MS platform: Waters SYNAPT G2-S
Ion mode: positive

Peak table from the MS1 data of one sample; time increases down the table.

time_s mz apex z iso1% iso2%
348 231.100 1.4e3 - - -
348 391.134 1.2e3 - - -
351 363.104 1.3e3 - - -
356 423.163 3.3e3 - - -
356 309.132 3.2e3 - - -
356 467.188 2.9e3 - - -
356 488.249 2.0e3 - - -
356 279.120 1.7e3 - - -
360 187.112 3.7e3 - - -
360 245.117 3.4e3 - - -
360 469.168 2.6e3 - - -
360 259.132 2.5e3 - - -
360 263.126 2.4e3 - - -
360 129.071 1.3e3 - - -
365 488.298 3.8e3 - - -
365 217.123 3.5e3 - - -
365 221.081 1.9e3 - - -
365 383.132 1.7e3 - - -
365 377.194 1.4e3 - - -
365 159.081 1.3e3 - - -
365 236.169 1.0e3 - - -
368 551.282 3.7e3 - - -
368 581.231 3.6e3 - - -
368 121.065 3.4e3 - - -
368 499.214 2.7e3 - - -
368 128.063 2.5e3 - - -
368 317.147 2.0e3 - - -
368 322.200 1.7e3 - - -
368 152.063 1.3e3 - - -
368 131.050 1.1e3 - - -
373 363.179 3.6e3 - - -
373 135.081 3.3e3 - - -
373 527.245 3.3e3 - - -
373 339.178 3.3e3 - - -
373 409.220 3.2e3 - - -
373 396.240 3.0e3 - - -
373 483.148 2.8e3 - - -
373 303.157 2.6e3 - - -
373 325.198 2.5e3 - - -
373 413.288 2.3e3 - - -
373 497.197 2.2e3 - - -
373 143.086 1.9e3 - - -
373 335.183 1.5e3 - - -
373 351.177 1.4e3 - - -
373 472.159 1.3e3 - - -
373 155.086 1.3e3 - - -
377 159.117 3.4e3 - - -
377 107.086 3.4e3 - - -
377 429.172 2.4e3 - - -
377 352.212 2.3e3 - - -
377 451.157 1.9e3 - - -
377 211.149 1.5e3 - - -
377 379.174 1.4e3 - - -
380 221.154 3.3e3 - - -
380 233.116 3.2e3 - - -
380 301.141 3.2e3 - - -
380 309.168 2.8e3 - - -
380 129.069 2.5e3 - - -
380 549.229 2.1e3 - - -
380 291.157 1.9e3 - - -
380 319.152 1.9e3 - - -
380 185.133 1.8e3 - - -
380 555.274 1.8e3 - - -
380 363.215 1.3e3 - - -
385 147.080 3.1e3 - - -
385 201.164 2.3e3 - - -
385 439.156 1.5e3 - - -
385 525.230 1.5e3 - - -
385 367.209 1.3e3 - - -
389 393.224 3.7e3 - - -
389 172.976 3.5e3 - - -
389 351.215 3.0e3 - - -
389 441.173 2.8e3 - - -
389 401.214 2.7e3 - - -
389 232.998 2.6e3 - - -
389 241.195 2.3e3 - - -
389 427.193 2.2e3 - - -
389 163.112 2.2e3 - - -
389 291.196 2.0e3 - - -
389 394.226 1.9e3 - - -
389 316.158 1.9e3 - - -
389 307.152 1.9e3 - - -
389 141.071 1.7e3 - - -
389 275.201 1.7e3 - - -
389 231.175 1.7e3 - - -
389 393.189 1.5e3 - - -
389 345.169 1.4e3 - - -
389 227.180 1.4e3 - - -
389 331.190 1.4e3 - - -
389 497.234 1.3e3 - - -
389 361.163 1.2e3 - - -
389 191.144 1.1e3 - - -
389 256.214 9.1e2 - - -
394 344.189 3.8e3 - - -
394 239.163 3.5e3 - - -
394 511.250 3.4e3 - - -
394 337.162 3.3e3 - - -
394 137.060 3.1e3 - - -
394 109.102 2.8e3 - - -
394 551.243 2.7e3 - - -
394 203.143 2.5e3 - - -
394 353.230 2.4e3 - - -
394 391.209 2.3e3 - - -
394 249.148 2.1e3 - - -
394 161.060 2.0e3 - - -
394 229.159 1.8e3 - - -
394 205.123 1.8e3 - - -
394 173.097 1.6e3 - - -
394 325.163 1.5e3 - - -
394 335.221 1.2e3 - - -
397 231.139 3.0e3 - - -
397 249.185 2.4e3 - - -
397 165.070 1.4e3 - - -
397 215.144 1.3e3 - - -
397 319.227 1.3e3 - - -
397 417.224 1.0e3 - - -
397 197.133 9.7e2 - - -
402 477.195 3.3e3 - - -
402 173.133 2.7e3 - - -
402 461.177 2.6e3 - - -
402 539.281 2.3e3 - - -
402 429.209 2.1e3 - - -
402 207.138 1.8e3 - - -
402 307.190 1.4e3 - - -
402 289.179 1.3e3 - - -
402 507.218 1.0e3 - - -
402 123.081 9.7e2 - - -
402 389.194 9.6e2 - - -
406 175.112 3.4e3 - - -
406 263.163 3.1e3 - - -
406 354.135 2.8e3 - - -
406 193.122 2.8e3 - - -
406 237.185 2.6e3 - - -
406 395.204 2.5e3 - - -
406 267.158 2.2e3 - - -
406 213.164 2.1e3 - - -
406 207.101 1.9e3 - - -
406 157.102 1.8e3 - - -
406 360.218 1.7e3 - - -
406 277.179 1.6e3 - - -
406 261.185 1.3e3 - - -
406 271.170 1.3e3 - - -
406 165.127 9.3e2 - - -
406 287.163 9.3e2 - - -
409 319.190 3.8e3 - - -
409 589.298 3.6e3 - - -
409 245.154 3.5e3 - - -
409 465.209 3.4e3 - - -
409 137.133 3.1e3 - - -
409 301.180 2.4e3 - - -
409 463.194 2.4e3 - - -
409 495.219 2.2e3 - - -
409 495.255 1.3e3 - - -
409 361.237 9.8e2 - - -
414 425.215 3.4e3 - - -
414 217.122 3.3e3 - - -
414 350.232 3.0e3 - - -
414 175.149 2.7e3 - - -
414 541.298 2.2e3 - - -
414 347.184 2.1e3 - - -
414 537.265 1.9e3 - - -
414 189.128 1.8e3 - - -
414 171.118 1.7e3 - - -
414 322.141 1.6e3 - - -
414 251.201 1.5e3 - - -
414 309.204 1.5e3 - - -
414 243.212 9.1e2 - - -
418 377.229 3.8e3 - - -
418 339.268 3.3e3 - - -
418 375.214 1.5e3 - - -
418 359.220 9.9e2 - - -
423 199.148 3.4e3 - - -
423 149.133 3.2e3 - - -
423 449.253 2.9e3 - - -
423 215.180 2.4e3 - - -
423 563.281 2.2e3 - - -
423 233.154 2.2e3 - - -
423 337.199 1.9e3 - - -
423 525.266 1.2e3 - - -
423 459.195 1.2e3 - - -
423 291.232 1.2e3 - - -
423 466.211 9.6e2 - - -
423 414.270 8.7e2 - - -
423 333.206 8.4e2 - - -
426 483.253 3.5e3 - - -
426 479.275 3.4e3 - - -
426 281.226 2.2e3 - - -
426 523.287 2.1e3 - - -
426 457.241 1.3e3 - - -
426 259.170 1.3e3 - - -
426 331.189 9.7e2 - - -
431 467.224 2.5e3 - - -
431 631.344 2.4e3 - - -
431 140.069 1.7e3 - - -
431 481.240 1.2e3 - - -
431 229.196 1.2e3 - - -
431 195.912 7.2e2 - - -
435 279.232 1.9e3 - - -
435 491.260 1.4e3 - - -
435 457.277 1.3e3 - - -
